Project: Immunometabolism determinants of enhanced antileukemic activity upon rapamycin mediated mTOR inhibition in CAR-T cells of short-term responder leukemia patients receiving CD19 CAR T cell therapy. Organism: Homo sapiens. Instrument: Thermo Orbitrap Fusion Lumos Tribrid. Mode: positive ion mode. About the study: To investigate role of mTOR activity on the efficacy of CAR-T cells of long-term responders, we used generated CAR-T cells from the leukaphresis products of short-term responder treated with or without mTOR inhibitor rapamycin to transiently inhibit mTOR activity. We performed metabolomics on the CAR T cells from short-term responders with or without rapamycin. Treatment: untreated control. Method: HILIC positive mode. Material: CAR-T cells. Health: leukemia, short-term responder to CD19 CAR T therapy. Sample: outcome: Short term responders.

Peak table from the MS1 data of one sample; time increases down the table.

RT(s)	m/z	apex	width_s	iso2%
63	283.227	6.4e5	2	-
63	163.075	5.4e5	4	-
63	537.535	4.9e5	4	-
63	383.331	4.7e5	4	-
63	432.259	4.6e5	3	-
63	265.216	4.5e5	4	-
63	311.258	4.0e5	3	-
63	286.238	3.7e5	3	-
63	314.269	3.7e5	3	-
63	254.018	3.0e5	4	-
63	307.264	2.7e5	2	-
63	305.248	2.7e5	4	-
63	75.927	2.6e5	3	-
63	737.231	2.6e5	7	-
63	275.237	2.4e5	2	-
63	299.162	2.1e5	3	-
63	531.407	2.0e5	24	-
63	660.291	1.9e5	4	-
63	311.222	1.5e5	4	-
63	350.182	1.4e5	7	-
63	673.281	1.2e6	3	-
63	267.172	9.0e5	4	-
63	670.327	7.5e5	3	-
63	323.186	5.9e5	4	-
63	271.014	5.8e5	3	-
63	627.284	5.6e5	3	-
63	648.629	5.3e5	2	-
63	149.133	5.1e5	4	-
63	267.123	5.1e5	4	-
63	98.984	5.0e5	4	-
63	630.618	4.8e5	3	-
63	251.201	4.7e5	4	-
63	427.236	4.5e5	3	-
63	289.257	4.4e5	3	-
63	628.603	4.3e5	3	-
63	255.195	3.7e5	3	-
63	648.463	3.6e5	2	-
63	449.149	3.6e5	4	-
63	344.227	3.5e5	4	-
63	469.118	3.0e5	4	-
